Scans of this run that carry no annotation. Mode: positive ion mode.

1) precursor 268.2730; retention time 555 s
[60.8856,485]
[69.0736,696]
[71.0850,506]
[84.0809,464]
[86.1010,10000]
[88.1098,485]
[95.0893,1202]
[108.0703,485]
[127.0590,485]
[130.9565,464]
[139.9599,527]
[140.9250,485]
[140.9712,485]
[147.0843,570]
[166.0742,485]
[167.0874,464]
[197.1369,928]
[252.8665,570]

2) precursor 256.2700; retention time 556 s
[81.0770,809]
[87.0722,481]
[91.0574,2495]
[100.0780,503]
[102.0962,481]
[104.1110,591]
[130.1309,744]
[138.9592,481]
[171.9747,635]
[178.9819,1072]
[197.0859,591]
[225.0441,678]
[256.2716,10000]

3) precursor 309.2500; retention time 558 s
[71.0550,1168]
[79.0582,3022]
[81.0750,2137]
[91.0559,2108]
[93.0688,2976]
[95.0920,3694]
[105.0719,2109]
[109.0688,1168]
[111.0801,1224]
[119.0861,1205]
[125.1020,1074]
[135.0481,8589]
[146.0807,3879]
[147.1265,1488]
[161.1028,10000]
[162.1069,1431]
[165.1332,3276]
[177.0587,1431]
[192.8746,1168]
[193.8814,1412]
[209.8809,5762]
[227.8931,2335]

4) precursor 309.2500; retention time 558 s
[77.0407,2725]
[79.0569,2664]
[81.0725,3586]
[91.0586,10000]
[93.0791,2439]
[95.0536,2805]
[95.0896,2747]
[97.0689,1947]
[99.0822,1558]
[105.0745,5903]
[107.0557,1578]
[109.0695,3279]
[115.0592,1865]
[119.0880,2397]
[135.0471,5859]
[146.0768,4673]
[161.1020,9692]
[162.0995,1742]
[165.1341,4712]
[209.8814,7295]
[210.8808,1947]
[227.8992,1639]

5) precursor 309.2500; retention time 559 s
[77.0438,1769]
[79.0603,1293]
[81.0734,1100]
[91.0565,2393]
[92.0616,828]
[93.0742,1746]
[95.0890,930]
[105.0751,2449]
[107.0896,1996]
[109.0639,2460]
[118.0859,1031]
[121.0755,828]
[133.1092,2256]
[135.0489,4434]
[139.9714,1055]
[161.1007,10000]
[162.1024,1803]
[165.1307,2030]
[209.8800,3674]
[210.8864,2268]
[227.8833,873]
[227.8973,1039]

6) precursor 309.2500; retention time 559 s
[69.0747,1305]
[77.0438,2174]
[79.0584,947]
[81.0734,1553]
[93.0736,2703]
[105.0760,3027]
[107.0524,1414]
[109.0689,1522]
[111.0876,885]
[118.0815,2003]
[121.1067,916]
[131.0917,1118]
[133.1025,1957]
[135.0502,5234]
[146.0812,839]
[147.0755,1754]
[161.0991,10000]
[177.0554,1925]
[209.8770,2778]
[227.8925,3555]
[227.9489,1414]
[228.8892,978]

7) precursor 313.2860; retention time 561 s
[67.0567,1841]
[73.0493,4670]
[81.0692,2048]
[85.0701,1588]
[88.0776,1703]
[93.0741,1749]
[95.0924,1910]
[106.0899,3821]
[191.0092,1196]
[192.0116,2072]
[192.9850,1381]
[203.0098,1105]
[207.0377,7344]
[223.9382,3704]
[248.9992,10000]
[250.0002,1771]
[250.9732,1266]
[265.0152,2642]
[265.0316,1289]
[266.0305,2944]
[278.8849,1841]
[298.3160,1058]

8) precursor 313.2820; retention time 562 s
[67.0610,1997]
[70.0768,725]
[81.0706,1422]
[81.0790,889]
[85.1048,1094]
[95.0912,3188]
[98.1106,1245]
[162.9729,780]
[179.0102,739]
[191.0089,5361]
[193.1057,753]
[205.0188,1450]
[207.0441,2325]
[208.0414,917]
[209.0364,1177]
[248.9969,10000]
[249.9877,985]
[251.0076,766]
[265.0291,4939]
[265.1099,1177]
[267.0150,930]
[281.0585,2299]

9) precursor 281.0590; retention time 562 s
[67.0594,1954]
[69.0748,10000]
[72.0476,2113]
[77.0440,5093]
[79.0590,6152]
[81.0740,3501]
[82.0754,1409]
[83.0896,5044]
[86.0642,2864]
[91.0599,3882]
[93.0748,6592]
[95.0897,8813]
[97.1035,7158]
[100.0794,1727]
[107.0876,5527]
[121.1091,1614]
[134.9982,2205]
[135.1224,5093]
[138.0902,1750]
[152.9714,3455]
[198.2223,1409]
[240.2787,2159]

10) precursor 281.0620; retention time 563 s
[67.0583,1377]
[69.0745,5273]
[72.0841,1097]
[77.0421,2502]
[79.0587,4167]
[81.0737,3738]
[83.0897,10000]
[86.0656,1656]
[86.1005,2174]
[91.0581,4397]
[93.0741,9053]
[95.0890,5952]
[97.0705,4189]
[97.1054,5688]
[100.0804,1899]
[107.0899,5278]
[109.1049,3186]
[111.0848,2898]
[114.0955,1736]
[121.1063,3579]
[135.1223,1056]
[149.1402,1082]

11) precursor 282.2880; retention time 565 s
[55.0567,1307]
[67.0590,1842]
[69.0737,7090]
[77.0424,1798]
[79.0562,3904]
[81.0739,5488]
[83.0534,1982]
[83.0890,7236]
[86.0646,1332]
[86.1008,1621]
[91.0592,3867]
[93.0741,10000]
[95.0895,5322]
[97.0690,4297]
[97.1055,6685]
[100.0792,3015]
[107.0896,5513]
[109.1069,2400]
[111.0842,2510]
[114.0958,1682]
[121.1053,3064]
[135.1238,1896]

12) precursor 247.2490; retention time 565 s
[77.0415,1582]
[79.0532,1118]
[81.0753,591]
[83.0632,2489]
[91.0619,591]
[93.0740,4241]
[106.0524,548]
[107.0612,548]
[107.0909,1414]
[121.0941,717]
[122.1019,654]
[124.0911,10000]
[125.1024,612]
[132.9122,739]
[135.1226,992]
[147.1143,970]
[149.9152,527]
[165.1176,1309]
[165.1486,2004]
[173.1360,1118]
[204.1468,823]
[208.0463,696]

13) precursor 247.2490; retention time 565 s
[68.0613,629]
[79.0584,565]
[82.0642,645]
[83.0658,532]
[91.0578,1565]
[92.0671,468]
[95.0902,1451]
[107.0658,419]
[108.0855,484]
[108.1141,871]
[124.0908,10000]
[135.1183,1145]
[146.0582,758]
[148.0950,1613]
[190.0766,693]
[194.9850,613]
[202.0838,484]
[203.0873,581]
[206.0814,435]

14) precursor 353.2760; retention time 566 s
[75.0281,4109]
[79.0597,2168]
[85.0456,2925]
[85.0656,3762]
[91.0617,5142]
[93.0725,3674]
[95.0514,2062]
[95.0900,4204]
[99.0687,3367]
[101.0459,1409]
[105.0781,1510]
[107.0912,1489]
[109.0724,5654]
[109.1067,4060]
[111.0656,1571]
[111.0839,2081]
[121.1067,2062]
[135.1258,1428]
[145.1041,1694]
[165.1335,10000]
[166.1316,1578]
[187.0991,2113]

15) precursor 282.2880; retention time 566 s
[67.0586,2847]
[69.0747,7744]
[77.0402,2145]
[79.0579,5205]
[81.0737,6514]
[83.0545,2208]
[83.0896,10000]
[91.0585,3596]
[93.0742,7314]
[94.0780,1678]
[95.0904,4805]
[97.0676,6626]
[97.1038,6904]
[100.0802,2737]
[107.0895,7783]
[109.1048,3782]
[111.0856,1569]
[114.0947,1968]
[121.1069,4226]
[123.1234,1538]
[135.1189,2002]
[240.2777,2559]

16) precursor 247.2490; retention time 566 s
[77.0430,612]
[79.0573,2705]
[81.0700,612]
[83.0657,588]
[89.0443,635]
[91.0593,2964]
[93.0750,682]
[95.0958,612]
[106.0675,1153]
[124.0928,10000]
[125.0912,1436]
[127.1481,870]
[130.9120,988]
[132.0538,847]
[147.1076,706]
[148.0880,3389]
[149.9137,588]
[162.9763,1835]
[164.9881,635]
[192.9871,706]
[204.1096,1012]
[207.0399,1624]

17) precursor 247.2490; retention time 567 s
[77.0317,1034]
[83.0683,779]
[107.0673,1288]
[122.0875,458]
[124.0916,10000]
[125.0884,763]
[147.0697,492]
[147.9211,610]
[148.0982,2695]
[149.1031,492]
[165.1179,1169]
[168.9315,526]
[177.0744,559]

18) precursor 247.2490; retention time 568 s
[79.9874,588]
[91.0611,1006]
[95.0937,464]
[120.0856,820]
[124.0909,10000]
[125.0965,805]
[148.0890,959]
[149.0675,696]
[150.0723,1316]
[201.0670,418]

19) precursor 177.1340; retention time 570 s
[77.0420,2852]
[79.0590,1497]
[91.0588,10000]
[92.0622,913]
[93.0709,842]
[103.0584,2871]
[104.0658,1599]
[105.0735,6094]
[107.0538,1870]
[115.0587,2495]
[116.0646,1040]
[117.0746,3530]
[118.0798,742]
[119.0896,6826]
[121.0672,642]
[122.0776,2039]
[128.0680,1292]
[129.0755,1526]
[133.1056,1091]
[135.0847,818]
[137.1020,688]
[147.0835,613]

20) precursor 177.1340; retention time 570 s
[77.0410,2188]
[79.0595,970]
[91.0582,10000]
[92.0617,1090]
[103.0567,1609]
[104.0670,705]
[105.0740,3862]
[107.0527,1339]
[109.1093,490]
[115.0602,1917]
[116.0668,707]
[117.0746,3125]
[119.0896,5215]
[121.0696,517]
[122.0760,1975]
[127.0581,507]
[128.0655,1439]
[129.0745,1367]
[133.1055,951]
[137.0998,1066]
[147.0841,685]

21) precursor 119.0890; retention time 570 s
[65.0421,432]
[77.0419,10000]
[78.0486,3101]
[79.0448,501]
[91.0602,4426]
[92.0651,518]
[107.0525,424]

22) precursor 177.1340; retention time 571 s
[77.0427,2668]
[79.0574,1332]
[91.0585,10000]
[93.0724,1248]
[103.0589,1279]
[104.0638,1318]
[105.0739,3828]
[107.0532,2522]
[107.0872,566]
[109.1044,652]
[115.0580,2489]
[117.0734,4148]
[118.0814,862]
[119.0899,5352]
[120.0948,613]
[121.0663,911]
[122.0770,1752]
[129.0768,1149]
[133.1060,1498]
[134.1126,801]
[137.0992,1782]
[147.0899,526]

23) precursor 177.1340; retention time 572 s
[77.0427,2664]
[78.0499,508]
[79.0559,1652]
[91.0582,10000]
[92.0613,991]
[103.0571,2251]
[105.0743,3655]
[107.0536,2137]
[115.0568,1385]
[117.0753,2839]
[119.0904,7720]
[121.0682,621]
[122.0779,2554]
[128.0681,1511]
[129.0726,1465]
[131.0946,640]
[133.1044,2145]
[134.1151,891]
[135.0845,502]
[137.1008,797]
[144.0950,1085]

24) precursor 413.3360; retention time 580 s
[61.0135,1451]
[75.0299,2383]
[87.0286,1244]
[88.0256,3575]
[93.0790,1502]
[116.0541,10000]
[128.1498,1347]
[135.0811,1295]
[147.1237,1295]
[149.0647,1295]
[158.1114,1502]
[170.0664,1865]
[189.0669,3990]
[217.1080,1710]
[220.0911,1451]
[299.3251,1398]
[307.2296,2332]
[327.1795,1347]
[327.9672,1295]
[341.8516,1813]
[358.8708,3781]
[369.8530,2849]

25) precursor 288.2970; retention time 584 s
[85.1092,404]
[88.0783,10000]
[96.0951,404]
[106.0884,773]
[121.9180,404]
[131.0893,457]
[150.0755,1055]
[157.9694,791]
[168.0648,439]
[181.0234,650]
[189.0709,510]
[196.9227,404]
[204.0811,439]
[205.0116,598]
[226.2613,439]
[270.2829,879]
[288.2979,1934]

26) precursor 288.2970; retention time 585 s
[70.0632,2822]
[84.9590,1100]
[88.0780,8999]
[95.0922,1200]
[102.0945,2849]
[106.0930,7100]
[107.0939,2500]
[138.9550,1500]
[142.0797,1300]
[156.9692,3250]
[158.9626,1100]
[203.0864,1100]
[214.9755,1450]
[270.2849,1350]
[288.2971,10000]

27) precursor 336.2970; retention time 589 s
[72.0469,4297]
[77.0444,1775]
[79.0564,2266]
[81.0730,5532]
[91.0597,4788]
[93.0737,6631]
[95.0872,10000]
[97.0674,1261]
[105.0774,4272]
[107.0902,4414]
[109.0693,4041]
[109.1002,1611]
[114.0970,1775]
[121.1069,1588]
[133.1096,1261]
[135.1230,1962]
[149.1346,2405]
[165.1344,3269]
[166.1400,1261]
[179.1487,4951]
[238.2235,1635]
[276.9041,1658]

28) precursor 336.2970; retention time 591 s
[67.0588,1675]
[72.0457,2549]
[77.0404,3521]
[81.0713,1796]
[91.0584,4539]
[93.0728,4636]
[95.0528,3374]
[95.0906,4783]
[97.0686,2766]
[98.0747,2039]
[100.0796,1602]
[105.0749,2742]
[107.0892,3640]
[109.0704,4783]
[119.0902,3447]
[135.1239,3301]
[147.1244,1554]
[165.1330,10000]
[179.1465,2014]
[238.2232,2000]
[279.8811,1771]
[292.2456,1990]

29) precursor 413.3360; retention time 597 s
[59.9895,5964]
[88.0247,4036]
[92.0613,3741]
[99.0651,3860]
[116.0577,10000]
[117.0640,1637]
[129.0791,1579]
[131.0336,1345]
[139.1369,1579]
[147.0847,1403]
[156.0958,1345]
[172.1151,1461]
[178.0635,1520]
[219.0238,2221]
[244.1326,1520]
[255.2235,1754]
[302.0550,1579]
[308.8577,1579]
[315.1831,5497]
[316.3135,1520]
[344.9928,1696]
[356.1444,2281]

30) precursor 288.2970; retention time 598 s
[70.0677,1661]
[71.0730,2054]
[71.0868,1154]
[88.0743,10000]
[102.0848,1477]
[106.0929,2101]
[116.0697,670]
[124.0894,715]
[128.0488,623]
[129.0746,762]
[138.9566,785]
[139.9607,692]
[140.9502,577]
[146.0797,577]
[150.9863,600]
[165.1343,785]
[204.0927,577]
[233.0856,646]
[263.2312,1085]
[270.2906,1061]
[271.2874,646]
[288.2994,4131]

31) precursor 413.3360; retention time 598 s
[76.9612,456]
[80.0460,342]
[85.0393,317]
[88.0252,355]
[99.0645,342]
[101.0248,342]
[106.0908,329]
[115.0595,342]
[116.0597,811]
[139.0980,1229]
[172.1191,900]
[196.0850,317]
[213.1485,291]
[237.8173,481]
[287.0271,291]
[298.1859,329]
[314.0469,317]
[340.8570,304]
[358.8730,405]
[360.8779,291]
[371.2385,2698]
[413.3335,10000]

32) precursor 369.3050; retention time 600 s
[80.0517,1208]
[83.0894,2610]
[86.0987,2222]
[95.0856,1208]
[105.0663,3420]
[105.0764,1362]
[113.0864,1401]
[113.1406,1353]
[121.1017,1353]
[123.0796,1256]
[125.0037,3672]
[155.0868,1256]
[184.0870,2686]
[194.9996,2029]
[205.1047,1353]
[267.0122,1256]
[268.2768,1256]
[272.8516,1256]
[287.2690,1353]
[300.0659,1305]
[324.3270,10000]
[369.3037,2222]

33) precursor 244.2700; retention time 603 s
[83.0630,1400]
[107.0646,529]
[108.0730,576]
[124.0912,10000]
[125.0949,544]
[148.0952,1260]
[150.0690,482]
[183.0681,544]

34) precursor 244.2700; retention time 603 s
[94.0456,492]
[105.9669,430]
[124.0915,10000]
[125.0894,1168]
[148.0900,1398]
[173.1123,415]
[228.1703,446]

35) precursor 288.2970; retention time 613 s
[70.0679,542]
[77.9735,566]
[85.1056,1946]
[88.0770,10000]
[102.0978,3916]
[106.0914,2744]
[133.0750,591]
[133.1091,764]
[134.0761,887]
[138.9628,566]
[141.0737,542]
[156.9656,665]
[158.1051,542]
[185.1195,616]
[195.1208,542]
[196.2070,566]
[198.0848,665]
[243.2540,640]
[270.2969,566]
[288.2947,1626]

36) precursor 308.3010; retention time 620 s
[72.0481,10000]
[79.0576,991]
[81.0733,1039]
[95.0910,1593]
[100.0822,1885]
[114.0969,531]
[142.1311,466]
[209.8804,3157]
[227.8857,1166]

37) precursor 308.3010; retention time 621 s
[69.0729,2004]
[72.0486,10000]
[79.0563,1069]
[81.0755,2428]
[91.0581,539]
[93.0731,770]
[95.0498,414]
[95.0883,1566]
[97.1085,489]
[100.0775,721]
[105.0776,514]
[109.1049,597]
[114.1009,1110]
[119.0938,621]
[123.1184,547]
[128.1101,1301]
[186.0918,481]
[209.8726,2212]

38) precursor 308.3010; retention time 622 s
[67.0590,977]
[72.0479,10000]
[81.0736,820]
[88.0821,410]
[93.0791,688]
[95.0906,2715]
[100.0779,1025]
[107.0614,422]
[109.1017,555]
[114.0967,1436]
[128.1117,796]
[160.0799,627]
[198.1942,1520]
[209.8779,869]
[210.0158,482]
[227.8862,772]
[268.9172,1025]

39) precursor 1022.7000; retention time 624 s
[199.1848,5386]
[201.1271,4724]
[227.1818,9385]
[229.1232,3083]
[245.1933,2717]
[283.2094,1517]
[328.1950,5127]
[338.2384,10000]
[339.2408,1923]
[342.2085,3743]
[356.2494,9526]
[395.2740,2177]
[396.2677,1387]
[441.2792,7627]
[451.3268,4390]
[455.2952,1416]
[469.3355,7295]
[470.3387,1438]
[554.3644,1431]
[564.4077,1836]
[582.4236,3550]
[685.4583,4155]

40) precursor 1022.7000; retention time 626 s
[86.1002,4019]
[199.1865,7197]
[201.1288,4812]
[213.1643,1573]
[227.1820,7427]
[229.1250,2449]
[245.1910,3101]
[295.2455,1733]
[328.1945,4705]
[338.2400,10000]
[342.2119,3833]
[356.2533,6758]
[357.2578,1970]
[395.2755,1471]
[441.2844,5635]
[442.2830,1660]
[451.3221,2859]
[455.2961,1411]
[469.3404,6128]
[564.4111,2173]
[582.4257,3269]
[685.4684,3506]

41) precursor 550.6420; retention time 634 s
[206.0430,89]
[296.3186,87]
[296.3410,221]
[298.3559,1880]
[299.3463,130]
[299.3616,456]
[510.0436,95]
[550.6406,10000]

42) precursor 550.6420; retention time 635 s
[296.3381,76]
[298.3559,1464]
[299.3615,348]
[550.6401,10000]

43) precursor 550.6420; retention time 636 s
[298.3537,1669]
[299.3541,231]
[550.6410,10000]

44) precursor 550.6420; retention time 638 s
[207.0440,113]
[260.2404,76]
[296.3401,128]
[298.3553,1647]
[299.3578,302]
[550.6413,10000]

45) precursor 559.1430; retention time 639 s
[128.0631,119]
[137.1042,128]
[151.9025,172]
[157.1087,110]
[164.1084,181]
[164.1217,123]
[184.1264,145]
[185.1434,198]
[236.2411,920]
[254.1731,123]
[262.1605,128]
[270.9871,132]
[271.2589,145]
[294.9113,115]
[315.9170,110]
[343.0178,119]
[356.8373,132]
[446.4324,163]
[542.4940,145]
[543.1021,211]
[550.8181,176]
[559.1470,10000]

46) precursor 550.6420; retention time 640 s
[207.0388,175]
[267.0080,83]
[281.0524,108]
[296.3391,107]
[298.3553,1720]
[299.3557,132]
[550.6425,10000]

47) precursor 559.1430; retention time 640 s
[73.0528,79]
[120.9673,68]
[121.1041,53]
[129.0706,102]
[143.1012,98]
[171.1202,51]
[198.1373,57]
[227.1362,55]
[236.2426,219]
[276.1386,57]
[279.1017,72]
[282.1387,74]
[294.2390,64]
[308.1660,53]
[321.1706,62]
[356.0680,77]
[536.2822,55]
[541.1348,51]
[559.1457,10000]

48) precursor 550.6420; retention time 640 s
[207.0378,93]
[267.0107,116]
[281.0624,90]
[296.3361,95]
[298.3547,1801]
[299.3498,330]
[355.0749,131]
[550.6407,10000]

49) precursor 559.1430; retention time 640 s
[131.0863,57]
[146.0718,62]
[164.1146,107]
[164.9374,66]
[194.0983,52]
[214.1340,64]
[236.2353,66]
[282.0608,50]
[302.0429,50]
[399.6902,60]
[485.4008,50]
[551.6525,50]
[553.0078,86]
[559.1429,10000]

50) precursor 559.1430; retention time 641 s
[131.0743,74]
[147.1143,63]
[156.0855,98]
[171.1231,121]
[184.1198,58]
[209.0404,54]
[236.1591,56]
[237.2671,56]
[246.1371,58]
[249.8799,54]
[253.9920,56]
[269.0104,145]
[276.1396,51]
[295.0879,74]
[320.2161,74]
[351.1714,63]
[380.0421,63]
[451.2928,172]
[486.1482,63]
[516.2415,63]
[548.4109,54]
[559.1442,10000]

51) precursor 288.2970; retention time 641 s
[70.0704,2837]
[85.1045,1296]
[88.0786,10000]
[102.0949,611]
[106.0910,4451]
[132.1019,636]
[138.9578,1174]
[140.9613,856]
[148.0911,611]
[191.0991,2861]
[208.0339,905]
[215.9516,929]
[226.2522,709]
[228.1369,611]
[244.1157,660]
[246.1244,636]
[254.9323,856]
[254.9698,758]
[270.2793,1370]
[270.3045,1247]
[271.2866,807]
[288.2976,1847]

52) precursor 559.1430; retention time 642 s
[95.0892,143]
[97.1009,149]
[130.0792,160]
[134.1041,132]
[165.1080,132]
[183.1114,160]
[206.0185,149]
[206.1010,452]
[229.1151,143]
[236.2526,189]
[262.1071,154]
[266.1235,137]
[275.1673,195]
[284.2517,154]
[351.1423,154]
[352.1519,172]
[357.0776,195]
[378.2378,132]
[469.3540,132]
[519.3499,149]
[519.5001,195]
[559.1451,10000]

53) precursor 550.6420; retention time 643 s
[267.0084,130]
[296.3395,153]
[298.3529,1666]
[299.3572,358]
[300.3589,68]
[550.6408,10000]

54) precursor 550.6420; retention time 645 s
[210.1343,97]
[296.3351,170]
[298.3575,1798]
[299.3593,299]
[468.0090,83]
[468.0350,87]
[550.6425,10000]

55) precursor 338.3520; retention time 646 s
[67.0556,2058]
[69.0725,6860]
[71.0909,1814]
[79.0567,3894]
[81.0735,5308]
[82.0633,2102]
[82.0797,1681]
[83.0924,3625]
[86.0613,3186]
[91.0594,4868]
[93.0738,10000]
[95.0874,2876]
[97.0690,3562]
[97.1057,4602]
[100.0757,2683]
[107.0883,4668]
[109.1046,3208]
[111.0833,2500]
[111.1194,2522]
[121.1037,2744]
[135.1232,5820]
[265.0274,2124]

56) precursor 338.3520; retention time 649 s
[55.0562,1360]
[67.0559,1718]
[69.0736,6973]
[72.0854,1748]
[77.0440,2045]
[79.0580,4705]
[81.0742,7271]
[83.0891,9609]
[86.0652,3118]
[91.0565,2761]
[93.0746,6899]
[95.0903,7793]
[97.0706,3999]
[97.1066,10000]
[100.0788,5684]
[107.0888,8311]
[109.1060,2812]
[111.0867,4458]
[111.1192,2566]
[121.1047,4775]
[135.1222,5166]
[149.1366,2321]

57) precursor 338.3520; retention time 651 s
[67.0575,2335]
[69.0741,4595]
[77.0404,2505]
[79.0596,4282]
[81.0728,6772]
[83.0891,9585]
[84.0893,1349]
[86.0625,1686]
[91.0589,2900]
[93.0743,8921]
[95.0894,10000]
[97.0679,5044]
[97.1049,7505]
[98.1101,1119]
[107.0901,4426]
[109.1061,2294]
[111.0848,3018]
[111.1193,2993]
[114.0963,1974]
[121.1060,4485]
[135.1216,2639]
[149.1352,1115]

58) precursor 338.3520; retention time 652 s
[67.0561,1576]
[69.0739,4302]
[71.0876,1586]
[79.0581,4250]
[81.0736,5513]
[83.0524,1757]
[83.0891,10000]
[85.1034,2139]
[91.0580,3213]
[93.0748,6597]
[95.0905,6226]
[97.0689,3198]
[97.1047,6348]
[100.0795,1882]
[107.0894,5073]
[109.1060,2607]
[111.0865,2666]
[114.0959,1968]
[121.1060,2891]
[123.1194,1741]
[125.1030,1368]
[135.1223,2340]

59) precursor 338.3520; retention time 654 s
[67.0580,1027]
[69.0738,3979]
[79.0565,4717]
[81.0733,6138]
[83.0885,10000]
[86.0611,1749]
[86.1037,864]
[91.0596,2620]
[93.0743,7505]
[95.0899,6167]
[97.0694,3787]
[97.1056,9233]
[100.0807,3796]
[107.0885,5825]
[109.1050,1881]
[111.0832,1776]
[111.1207,1487]
[114.0949,1770]
[121.1068,3796]
[125.1031,1350]
[135.1214,3599]
[149.1371,1633]

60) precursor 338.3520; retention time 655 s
[69.0735,4956]
[71.0898,1454]
[72.0846,1532]
[79.0579,4319]
[81.0738,7163]
[83.0533,1670]
[83.0898,10000]
[86.0659,1514]
[91.0581,2715]
[93.0739,7529]
[95.0889,9604]
[97.0691,5596]
[97.1054,8325]
[100.0785,2563]
[107.0889,8047]
[109.1046,4307]
[111.0851,3599]
[114.0959,1580]
[121.1050,3657]
[125.0994,2090]
[135.1243,2168]
[149.1366,3049]

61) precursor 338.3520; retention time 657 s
[67.0571,1191]
[69.0723,2469]
[77.0423,1989]
[79.0577,3140]
[81.0736,3752]
[83.0542,971]
[83.0890,10000]
[86.0635,1927]
[91.0585,2302]
[93.0742,6304]
[95.0887,6987]
[97.0682,3789]
[97.1041,6973]
[100.0797,2264]
[107.0903,4888]
[109.1074,2239]
[111.0845,2065]
[111.1241,1401]
[114.0969,1483]
[121.1059,4507]
[125.1023,1262]
[135.1239,1323]

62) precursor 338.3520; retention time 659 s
[67.0578,2073]
[69.0738,4648]
[71.0876,1112]
[79.0582,5728]
[81.0728,7031]
[83.0896,7476]
[85.1070,1112]
[91.0597,1499]
[93.0747,7061]
[95.0901,6357]
[97.0694,3542]
[97.1039,10000]
[100.0807,4148]
[107.0896,4053]
[109.1040,3901]
[111.0840,3816]
[111.1238,1908]
[114.0961,2267]
[121.1054,3989]
[135.1205,4016]
[139.1131,1183]
[149.1399,1564]

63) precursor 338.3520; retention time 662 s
[67.0581,1711]
[69.0732,4688]
[79.0580,3975]
[81.0732,5811]
[83.0895,7739]
[86.0657,1550]
[91.0575,2834]
[93.0738,9487]
[95.0895,10000]
[97.0685,2166]
[97.1054,4509]
[100.0803,1898]
[105.0743,1283]
[107.0903,6016]
[109.1054,1987]
[110.1081,1248]
[111.0846,3557]
[114.0964,2354]
[121.1062,1461]
[135.1204,2050]
[149.1417,1265]
[156.1791,1025]
